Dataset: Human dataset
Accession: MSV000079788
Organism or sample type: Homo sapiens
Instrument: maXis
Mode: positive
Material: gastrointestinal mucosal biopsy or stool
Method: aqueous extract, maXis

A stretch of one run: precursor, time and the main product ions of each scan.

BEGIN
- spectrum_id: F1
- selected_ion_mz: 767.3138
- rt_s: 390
peak_mz	height
133.060	100
177.077	67
124.057	48
144.048	42
129.077	42
102.047	40
136.050	32
146.064	32
166.058	31
168.075	27
120.057	25
221.095	16
155.069	16
110.049	15
175.061	15
188.066	15
182.025	12
215.097	12
232.087	12
159.060	11
240.051	11
160.012	11
END

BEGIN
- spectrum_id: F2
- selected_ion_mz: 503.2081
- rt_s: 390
peak_mz	height
133.061	100
102.048	64
124.057	59
146.064	52
177.078	44
196.047	32
138.005	28
152.029	27
221.096	24
175.057	24
204.031	22
147.010	22
159.070	21
174.038	21
145.038	21
131.037	20
120.055	18
155.069	18
293.080	18
160.013	17
339.028	17
113.035	16
END

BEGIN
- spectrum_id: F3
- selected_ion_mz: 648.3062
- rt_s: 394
peak_mz	height
133.068	100
124.065	77
102.054	75
177.089	48
146.072	43
155.076	37
166.070	33
221.111	27
144.057	24
134.071	23
168.086	22
437.178	17
190.096	15
112.036	15
175.072	15
292.022	14
328.123	13
188.075	13
176.078	13
182.032	12
111.063	12
199.100	12
END

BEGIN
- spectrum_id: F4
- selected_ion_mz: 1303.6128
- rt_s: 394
peak_mz	height
120.066	100
129.085	69
136.058	65
284.087	64
189.098	46
656.253	25
285.089	24
713.274	24
110.055	24
684.776	23
231.067	21
397.150	21
183.126	19
302.168	19
649.514	19
731.054	19
912.700	19
216.067	19
684.541	19
119.033	18
191.093	17
685.280	17
END

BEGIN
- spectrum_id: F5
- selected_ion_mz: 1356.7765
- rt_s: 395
peak_mz	height
284.095	100
120.069	87
129.089	74
136.062	64
189.106	48
110.061	47
143.104	43
684.795	43
974.099	38
974.767	35
191.099	32
211.124	31
631.764	31
219.092	30
242.122	26
912.732	25
226.132	25
302.179	25
656.778	25
347.138	24
212.079	24
656.522	23
END

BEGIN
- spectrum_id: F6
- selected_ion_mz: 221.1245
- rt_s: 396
peak_mz	height
208.998	100
207.019	98
190.991	71
189.008	22
196.959	20
191.989	16
210.001	15
133.007	13
193.067	13
149.021	11
190.073	11
137.910	11
151.016	10
168.952	10
176.973	10
133.865	9
135.922	9
160.944	9
178.956	9
170.903	9
192.989	9
118.991	9
END

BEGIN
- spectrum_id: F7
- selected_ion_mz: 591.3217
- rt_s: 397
peak_mz	height
133.078	100
102.061	62
124.071	52
177.101	35
155.088	27
146.084	25
144.068	16
111.066	16
221.127	13
168.094	13
89.054	10
131.059	9
210.098	9
229.094	9
175.084	9
393.175	9
525.263	8
110.062	8
481.228	8
152.049	8
115.070	8
182.045	8
END

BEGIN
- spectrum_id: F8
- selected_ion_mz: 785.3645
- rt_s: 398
peak_mz	height
120.071	100
129.092	85
716.385	39
716.885	33
216.080	33
187.128	32
215.121	28
102.046	23
242.129	22
187.057	22
188.086	22
173.113	22
197.113	20
286.116	20
259.082	19
228.116	18
201.106	18
231.082	17
231.088	17
356.115	17
213.069	16
186.110	16
END

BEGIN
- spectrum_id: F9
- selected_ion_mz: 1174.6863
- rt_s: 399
peak_mz	height
120.071	100
129.091	82
823.435	47
136.065	43
888.959	37
889.456	35
1047.001	34
716.390	31
630.369	30
110.062	27
823.947	25
1047.504	25
200.126	24
1048.517	23
996.502	23
216.080	23
1048.013	22
242.127	22
716.877	22
284.099	21
996.988	20
226.136	20
END

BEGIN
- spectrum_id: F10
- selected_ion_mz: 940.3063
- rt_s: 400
peak_mz	height
120.073	100
129.093	69
716.888	29
259.089	27
216.083	27
823.954	27
242.132	27
716.397	24
823.452	22
772.936	19
215.125	18
840.326	18
233.044	17
136.065	16
773.431	16
889.471	16
159.066	15
824.456	15
187.059	15
287.077	15
888.959	15
173.116	14
END

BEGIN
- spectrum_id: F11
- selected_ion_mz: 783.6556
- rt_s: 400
peak_mz	height
129.093	100
120.072	74
216.084	26
133.077	24
136.066	24
215.123	24
177.099	22
716.901	20
201.110	20
259.089	19
187.130	19
110.064	18
187.058	17
716.395	17
286.121	16
173.117	16
197.117	15
356.120	15
102.049	15
243.121	15
277.100	14
242.134	14
END

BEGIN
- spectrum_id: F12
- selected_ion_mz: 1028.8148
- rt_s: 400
peak_mz	height
129.094	100
159.080	49
136.067	45
183.138	34
110.065	32
120.073	31
130.056	26
201.111	23
812.376	21
813.038	19
201.074	17
500.197	17
213.073	16
312.137	16
132.070	15
211.130	15
250.098	15
133.077	15
812.715	15
185.079	14
237.114	14
813.376	13
END

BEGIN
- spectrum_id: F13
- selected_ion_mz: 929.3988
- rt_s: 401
peak_mz	height
129.097	100
159.085	54
136.069	47
120.075	43
183.142	38
110.067	37
812.735	29
813.064	29
130.060	26
812.396	24
185.085	22
500.217	22
157.091	21
312.143	21
169.125	20
213.077	19
270.171	19
813.397	18
173.121	17
167.078	17
237.115	16
132.073	16
END

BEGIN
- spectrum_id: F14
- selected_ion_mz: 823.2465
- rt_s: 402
peak_mz	height
129.097	100
136.070	82
110.066	52
183.141	46
159.085	42
120.077	40
177.105	30
130.060	29
157.090	24
813.068	22
211.136	22
133.081	21
213.078	21
201.112	20
812.735	20
169.125	18
500.214	16
171.103	16
153.095	15
223.100	14
240.123	14
270.169	14
END

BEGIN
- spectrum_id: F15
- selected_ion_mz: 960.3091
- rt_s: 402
peak_mz	height
129.096	100
159.085	87
120.075	50
136.069	46
812.737	37
110.066	36
813.062	32
185.084	26
167.074	25
813.403	25
213.076	22
260.130	21
130.060	18
250.111	18
169.125	18
223.096	18
500.212	17
316.137	17
211.134	16
282.174	16
173.120	15
200.128	15
END

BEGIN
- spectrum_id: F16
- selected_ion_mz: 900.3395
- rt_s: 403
peak_mz	height
129.097	100
136.071	84
159.085	74
120.075	58
110.065	57
213.078	55
201.113	43
130.058	38
812.391	35
183.142	33
813.064	31
137.074	30
812.728	30
500.214	28
169.090	28
167.072	27
270.135	27
185.082	26
153.095	24
244.088	23
211.137	23
300.102	22
END

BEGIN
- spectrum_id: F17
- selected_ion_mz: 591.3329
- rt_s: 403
peak_mz	height
133.080	100
102.062	70
177.104	65
124.077	41
111.068	30
146.087	26
152.049	19
166.080	15
155.088	15
143.061	14
248.026	14
277.084	14
161.036	12
178.061	12
117.086	12
160.038	12
144.072	11
189.035	10
134.085	10
221.130	10
137.052	9
227.060	8
END

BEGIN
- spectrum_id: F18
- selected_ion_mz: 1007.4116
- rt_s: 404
peak_mz	height
120.077	100
129.098	57
259.099	45
716.421	32
823.483	31
102.051	25
242.143	25
772.966	25
823.987	24
840.365	23
824.469	23
216.091	22
173.125	21
630.397	19
716.913	18
186.119	18
185.158	17
215.134	17
213.155	17
469.213	16
940.016	14
171.106	14
END

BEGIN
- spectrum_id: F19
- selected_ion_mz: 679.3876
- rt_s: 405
peak_mz	height
133.081	100
177.106	85
124.077	50
102.064	50
146.090	49
129.097	28
166.084	24
210.109	20
155.095	16
144.074	16
168.101	15
120.074	14
110.068	14
117.089	14
221.130	13
131.064	13
201.112	11
188.097	10
166.055	10
209.094	10
232.124	10
136.069	10
END

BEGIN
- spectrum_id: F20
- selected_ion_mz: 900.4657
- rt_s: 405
peak_mz	height
129.098	100
159.086	62
136.071	60
110.067	48
120.077	40
813.082	29
812.408	27
812.747	24
185.086	21
130.061	20
133.081	20
185.123	19
240.127	19
500.221	19
167.077	19
215.129	18
177.109	18
183.143	18
484.256	17
226.148	17
216.129	17
229.112	15
END

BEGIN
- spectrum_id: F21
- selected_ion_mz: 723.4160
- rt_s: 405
peak_mz	height
129.098	100
110.067	97
120.077	83
185.159	40
209.097	36
159.087	36
136.072	32
201.115	26
213.152	25
169.092	25
141.097	24
212.097	23
157.091	22
467.176	22
270.135	21
654.331	21
298.127	20
538.209	20
133.082	20
553.291	19
186.118	19
221.127	19
END

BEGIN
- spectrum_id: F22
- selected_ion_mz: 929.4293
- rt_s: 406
peak_mz	height
129.097	100
136.070	72
159.086	60
120.076	47
183.141	36
167.075	35
110.066	32
130.059	30
813.079	30
132.078	29
185.085	29
213.076	28
399.162	27
813.391	26
812.735	26
187.097	26
270.173	26
500.218	25
254.109	25
211.135	23
201.113	23
237.122	23
END

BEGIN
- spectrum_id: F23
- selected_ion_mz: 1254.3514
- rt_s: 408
peak_mz	height
120.076	100
136.067	83
129.096	78
284.110	77
219.105	50
143.112	49
912.414	46
581.261	42
189.115	42
173.119	40
656.309	40
649.309	40
685.072	38
183.140	38
211.136	37
656.544	37
656.579	37
226.108	37
656.805	37
203.092	37
167.071	36
110.066	36
END

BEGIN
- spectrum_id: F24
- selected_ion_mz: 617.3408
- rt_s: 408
peak_mz	height
539.982	100
133.078	86
477.965	50
177.103	37
557.988	36
102.062	35
475.974	33
146.086	32
166.082	32
415.952	28
210.105	28
393.953	24
351.941	23
413.961	21
159.086	21
199.096	20
188.095	20
124.075	18
525.256	17
129.099	16
174.067	16
455.970	15
END

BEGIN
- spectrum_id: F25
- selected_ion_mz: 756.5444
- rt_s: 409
peak_mz	height
110.069	100
129.099	78
136.072	76
120.078	65
159.087	45
237.128	38
284.119	24
166.057	24
213.083	23
185.086	23
350.209	21
156.073	20
130.061	20
209.100	20
186.119	19
251.145	19
209.135	18
185.161	17
266.153	16
181.101	16
584.278	15
240.130	15
END

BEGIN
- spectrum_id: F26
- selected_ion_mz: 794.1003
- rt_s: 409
peak_mz	height
129.099	100
110.068	94
136.072	70
120.077	66
237.128	61
159.086	42
166.057	34
156.074	31
213.081	28
284.120	24
220.102	24
451.259	22
209.099	21
226.148	21
209.134	20
251.144	20
285.126	20
183.107	20
350.211	20
187.071	20
186.119	19
207.108	18
END

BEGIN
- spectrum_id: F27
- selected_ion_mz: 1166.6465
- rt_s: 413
peak_mz	height
120.081	100
284.126	98
159.095	88
129.102	88
110.073	63
136.076	51
366.142	46
235.109	41
226.120	37
656.594	36
645.081	36
152.055	35
650.072	35
198.124	35
684.863	35
685.108	35
1145.106	33
631.813	32
213.159	32
730.898	32
285.133	31
200.105	31
END

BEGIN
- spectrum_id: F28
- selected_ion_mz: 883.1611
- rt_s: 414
peak_mz	height
129.100	100
120.078	97
110.069	47
136.073	41
213.082	26
216.094	24
284.120	21
197.126	19
356.138	19
823.491	19
201.121	18
286.136	16
823.993	16
215.134	16
187.069	16
237.131	15
187.141	15
228.130	15
173.124	15
716.425	15
171.073	15
101.069	15
END

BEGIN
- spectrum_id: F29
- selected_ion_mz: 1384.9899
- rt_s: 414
peak_mz	height
120.077	100
129.101	67
136.073	55
284.119	54
110.069	42
152.054	38
219.106	34
189.119	34
974.517	33
324.119	29
216.085	29
204.078	28
730.863	27
628.747	26
685.098	25
197.068	24
875.096	23
191.110	23
684.353	23
240.092	22
397.186	21
141.099	21
END

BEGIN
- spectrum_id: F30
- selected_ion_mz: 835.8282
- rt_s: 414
peak_mz	height
129.100	100
120.078	81
110.069	74
237.129	47
185.090	42
136.072	39
159.087	35
209.099	28
350.215	25
130.100	25
183.110	25
166.056	24
185.162	23
226.151	22
213.085	21
286.134	21
284.121	21
186.121	20
181.102	19
156.072	19
132.076	18
199.102	18
END

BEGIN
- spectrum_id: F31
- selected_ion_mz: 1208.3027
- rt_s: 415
peak_mz	height
129.100	100
120.080	72
189.122	66
136.073	63
284.119	53
110.068	49
298.170	47
804.387	42
656.578	40
266.155	39
649.821	39
731.143	37
185.129	35
631.568	34
649.561	34
677.849	34
226.151	32
291.139	31
628.324	31
199.068	30
657.231	30
656.825	30
END

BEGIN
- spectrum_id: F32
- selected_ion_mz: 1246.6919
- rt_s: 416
peak_mz	height
129.096	100
120.075	89
136.070	66
875.764	45
110.064	44
189.114	41
185.083	34
231.118	34
185.159	30
656.287	29
167.076	29
401.191	28
129.062	27
622.023	27
638.582	27
1242.018	27
684.841	27
730.872	27
185.044	27
685.086	27
213.084	26
284.116	26
END

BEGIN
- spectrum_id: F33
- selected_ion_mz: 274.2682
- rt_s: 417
peak_mz	height
274.269	100
256.257	24
230.246	9
106.083	8
212.234	3
257.264	3
170.956	2
102.088	2
88.083	2
130.003	1
185.951	1
149.130	1
232.837	1
80.875	1
229.244	1
261.899	1
266.730	1
109.108	1
192.119	1
103.091	1
211.031	1
106.103	1
END

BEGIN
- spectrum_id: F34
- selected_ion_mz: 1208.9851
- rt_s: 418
peak_mz	height
120.077	100
129.099	76
110.069	67
284.117	59
136.072	58
204.082	48
226.114	45
189.120	45
183.148	44
232.072	42
318.138	39
200.135	38
171.109	37
622.007	36
107.047	36
173.123	34
102.050	34
143.113	34
340.151	33
638.332	32
185.120	31
684.863	30
END

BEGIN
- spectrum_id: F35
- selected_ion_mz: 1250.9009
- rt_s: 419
peak_mz	height
120.082	100
401.204	74
189.123	72
136.077	65
284.124	62
110.068	52
167.079	48
129.102	45
204.082	44
405.228	41
731.146	40
226.123	39
157.138	37
216.097	37
242.120	36
631.567	35
213.091	35
502.251	35
842.421	35
427.211	34
327.177	32
685.119	32
END

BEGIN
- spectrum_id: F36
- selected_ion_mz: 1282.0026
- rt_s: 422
peak_mz	height
129.101	100
136.076	95
120.081	90
357.144	77
244.092	63
284.123	60
185.127	54
685.120	50
201.090	46
204.085	45
216.098	44
173.128	44
229.083	43
470.206	43
167.079	41
201.122	39
129.066	39
212.105	38
442.216	36
357.171	35
824.009	35
226.078	34
END

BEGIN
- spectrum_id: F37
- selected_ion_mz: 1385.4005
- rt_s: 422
peak_mz	height
129.101	100
244.093	80
120.080	64
251.117	58
284.125	57
357.140	49
684.874	47
201.085	46
136.072	46
357.176	45
684.617	43
767.648	40
229.084	38
874.796	38
1207.401	37
211.148	37
132.107	36
245.129	35
817.178	35
974.516	35
677.857	34
261.085	34
END

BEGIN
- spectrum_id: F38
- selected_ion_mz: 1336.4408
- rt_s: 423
peak_mz	height
284.125	100
120.080	83
129.101	78
136.073	47
189.126	46
110.071	45
1323.274	40
684.876	36
649.841	34
936.156	32
219.111	31
731.157	30
678.046	28
635.314	28
216.102	28
669.328	27
288.134	27
656.580	27
171.115	26
244.088	25
937.136	25
525.907	25
END

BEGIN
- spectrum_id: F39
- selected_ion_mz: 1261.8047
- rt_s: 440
peak_mz	height
326.171	100
454.229	64
794.401	60
204.134	51
1091.614	48
120.082	47
314.116	47
907.486	47
525.263	46
1020.565	43
315.126	43
129.101	42
136.076	35
741.322	35
908.482	34
211.145	32
631.343	32
183.150	31
670.279	30
742.325	29
1021.566	27
428.210	26
END

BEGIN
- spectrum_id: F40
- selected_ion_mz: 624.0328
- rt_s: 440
peak_mz	height
622.030	100
540.005	11
558.017	5
477.989	4
393.971	3
475.995	3
455.989	2
415.974	2
624.033	2
331.953	2
541.007	2
413.977	2
351.959	1
457.984	1
END

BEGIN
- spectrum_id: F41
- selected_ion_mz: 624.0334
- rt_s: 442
peak_mz	height
622.030	100
540.006	12
477.989	5
558.016	4
393.972	4
475.995	3
455.987	3
624.032	3
415.972	2
413.977	2
331.953	2
541.008	2
351.960	1
289.943	1
END

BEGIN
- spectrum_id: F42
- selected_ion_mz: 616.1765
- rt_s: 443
peak_mz	height
616.175	100
557.163	53
558.166	17
614.180	8
555.167	6
559.173	4
498.159	3
499.163	3
117.089	3
258.110	2
133.086	2
270.989	2
497.157	2
556.172	2
191.774	2
233.069	2
189.078	2
308.954	2
133.912	2
558.027	2
589.353	2
168.111	2
END

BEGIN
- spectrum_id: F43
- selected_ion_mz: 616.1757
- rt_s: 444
peak_mz	height
616.175	100
557.161	49
558.169	24
614.182	9
498.149	5
555.169	5
559.162	4
556.172	2
102.068	2
543.149	1
496.152	1
133.084	1
499.152	1
124.082	1
544.156	1
598.158	1
560.182	1
569.304	1
110.068	1
477.989	1
485.146	1
614.281	1
END

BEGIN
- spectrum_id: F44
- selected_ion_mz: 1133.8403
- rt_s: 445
peak_mz	height
129.102	100
326.171	94
120.081	91
159.092	73
454.227	62
908.492	62
183.150	58
204.135	56
136.076	56
314.129	52
399.207	48
244.096	46
110.070	45
157.131	45
327.172	43
240.134	43
1020.567	43
794.392	42
204.082	42
201.067	40
616.171	39
428.209	39
END

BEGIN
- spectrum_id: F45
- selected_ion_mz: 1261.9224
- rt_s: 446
peak_mz	height
326.173	100
794.404	82
314.118	71
1020.570	69
136.076	67
907.488	64
454.229	57
120.080	56
631.340	56
1091.600	55
315.129	52
129.101	50
741.322	47
908.488	47
204.134	47
183.150	43
317.216	39
211.145	34
427.199	33
795.406	32
1092.611	29
388.255	28
END

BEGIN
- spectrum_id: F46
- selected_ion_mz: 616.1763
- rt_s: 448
peak_mz	height
616.175	100
557.163	43
558.165	18
614.181	8
555.165	4
498.147	4
559.170	4
499.153	2
543.147	1
556.168	1
560.178	1
544.143	1
601.161	1
END

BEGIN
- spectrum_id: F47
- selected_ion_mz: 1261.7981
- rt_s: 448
peak_mz	height
326.171	100
204.133	75
314.118	70
794.403	70
454.229	51
136.075	49
907.485	49
129.103	48
795.409	44
631.340	42
1091.606	37
183.148	37
315.129	36
741.316	35
525.265	33
616.177	29
908.481	29
1020.575	27
1092.603	27
1021.566	25
742.331	24
317.219	24
END

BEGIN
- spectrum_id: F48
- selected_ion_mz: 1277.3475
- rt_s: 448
peak_mz	height
615.164	100
1231.357	65
616.170	60
1232.341	57
617.186	31
129.100	30
120.079	24
1233.343	18
571.176	16
136.075	14
1229.348	14
326.163	14
572.187	13
280.131	13
741.323	11
499.159	11
204.135	10
284.129	10
344.166	9
524.281	9
631.335	9
121.083	9
END

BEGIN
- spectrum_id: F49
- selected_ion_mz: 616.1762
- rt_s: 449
peak_mz	height
616.176	100
557.163	51
558.167	18
614.180	8
498.149	5
559.168	4
555.168	4
556.166	2
499.152	1
543.142	1
601.155	1
END

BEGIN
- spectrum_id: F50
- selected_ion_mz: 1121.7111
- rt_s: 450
peak_mz	height
326.169	100
183.148	77
794.401	76
136.075	71
204.133	63
120.081	56
315.129	53
907.489	52
314.117	50
244.093	43
616.176	36
129.101	35
286.119	33
217.063	33
525.264	32
631.343	32
454.230	31
908.476	31
1020.566	30
317.218	30
221.128	30
427.204	27
END

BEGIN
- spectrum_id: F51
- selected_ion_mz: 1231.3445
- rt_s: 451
peak_mz	height
615.167	100
616.170	84
1231.342	37
571.178	29
617.174	25
614.170	14
572.176	13
120.081	12
498.151	11
1229.346	11
597.154	10
110.072	9
129.103	8
613.170	8
284.118	7
616.263	6
136.072	6
557.151	6
618.162	5
569.177	5
159.093	5
556.159	5
END

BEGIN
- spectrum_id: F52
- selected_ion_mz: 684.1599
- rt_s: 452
peak_mz	height
594.175	100
656.171	92
521.141	85
136.073	43
595.173	38
110.071	37
612.177	37
657.176	32
498.148	31
129.103	28
658.177	27
539.142	26
638.160	25
120.079	22
146.093	22
579.142	20
593.160	18
499.156	18
592.172	17
553.189	17
171.109	17
556.305	16
END

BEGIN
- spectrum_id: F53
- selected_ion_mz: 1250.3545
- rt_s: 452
peak_mz	height
616.176	100
615.167	65
617.176	39
1231.348	35
1232.342	33
571.182	28
129.102	18
1233.345	18
159.089	15
120.082	13
105.847	13
213.089	12
862.403	12
284.125	12
614.164	11
656.267	11
912.464	10
873.375	10
285.128	10
1173.261	10
557.169	10
574.308	10
END

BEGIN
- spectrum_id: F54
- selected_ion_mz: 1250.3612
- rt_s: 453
peak_mz	height
616.172	100
615.169	89
1231.348	70
617.179	51
1232.339	47
120.080	40
129.102	31
1233.359	26
571.171	21
614.737	20
110.070	20
618.187	19
498.141	18
572.183	18
1040.431	18
138.056	16
244.126	16
649.333	16
230.101	15
226.157	15
1200.882	15
294.181	14
END

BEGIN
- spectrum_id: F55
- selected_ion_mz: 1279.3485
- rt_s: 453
peak_mz	height
615.168	100
616.172	57
1232.344	37
1231.343	35
617.176	23
571.175	17
1233.357	15
120.082	11
129.102	10
136.074	10
572.184	9
618.187	7
1234.349	6
284.122	6
597.150	6
1230.333	5
277.151	5
731.140	5
569.167	5
616.264	5
169.094	5
598.179	5
END

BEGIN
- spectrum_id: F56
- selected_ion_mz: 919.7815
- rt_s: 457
peak_mz	height
136.073	100
120.078	78
244.090	50
129.100	47
326.167	36
183.147	35
794.386	32
616.165	32
315.125	29
242.146	24
157.131	23
185.125	23
171.109	22
907.479	22
284.193	21
221.125	21
110.068	20
204.132	19
173.072	19
235.139	18
454.219	17
428.203	17
END

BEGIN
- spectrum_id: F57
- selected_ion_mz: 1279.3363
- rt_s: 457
peak_mz	height
615.159	100
616.162	83
1231.319	50
1232.324	37
617.164	32
571.169	31
1233.330	17
572.173	15
120.078	15
1234.340	13
129.102	13
136.075	13
613.163	11
618.172	10
302.213	10
326.167	9
200.098	8
429.167	7
569.176	7
143.116	6
1235.648	6
169.093	6
END

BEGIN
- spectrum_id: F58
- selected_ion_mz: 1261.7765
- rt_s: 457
peak_mz	height
326.167	100
314.110	88
129.098	74
794.390	71
616.169	64
617.170	63
454.223	60
631.335	58
120.081	57
907.474	54
204.131	52
136.073	52
315.122	42
908.481	42
183.149	41
429.170	41
244.088	39
211.143	38
313.182	35
741.304	33
525.256	33
632.325	32
END

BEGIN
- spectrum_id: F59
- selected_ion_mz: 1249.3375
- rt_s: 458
peak_mz	height
616.165	100
615.158	69
120.077	49
136.074	41
1231.329	41
1232.321	39
617.164	38
1233.347	37
138.053	23
244.126	17
618.156	17
331.163	16
332.160	16
204.083	16
555.257	16
233.155	16
185.085	16
187.108	16
185.160	15
258.104	15
659.831	15
1210.221	15
END

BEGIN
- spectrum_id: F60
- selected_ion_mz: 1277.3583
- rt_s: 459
peak_mz	height
615.169	100
616.171	65
1231.348	57
1232.345	49
617.176	29
1233.342	27
120.082	22
571.183	16
572.185	15
129.100	14
168.067	12
326.182	10
204.136	10
1230.329	9
226.119	9
1230.365	9
1229.342	9
136.080	9
614.169	8
945.336	8
242.148	8
204.086	8
END

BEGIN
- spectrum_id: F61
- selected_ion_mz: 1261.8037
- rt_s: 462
peak_mz	height
326.172	100
129.102	82
616.177	67
120.081	66
794.405	64
314.117	63
204.135	61
136.075	57
315.125	49
907.488	47
1020.563	46
631.341	40
795.405	40
1091.606	36
157.133	35
741.324	33
284.130	33
317.215	33
454.228	32
286.128	31
183.148	30
217.062	28
END

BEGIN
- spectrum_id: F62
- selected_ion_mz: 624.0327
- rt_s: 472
peak_mz	height
622.029	100
540.004	12
477.987	5
558.017	4
393.970	3
475.993	3
455.986	3
624.031	2
413.974	2
541.007	2
331.952	2
415.971	2
351.960	2
289.944	1
END

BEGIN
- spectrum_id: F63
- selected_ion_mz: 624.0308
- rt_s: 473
peak_mz	height
622.029	100
540.006	15
477.987	5
558.016	4
393.972	4
455.987	4
475.994	4
413.977	3
624.031	2
331.955	2
415.972	2
541.008	2
351.961	1
353.953	1
289.943	1
287.945	1
END
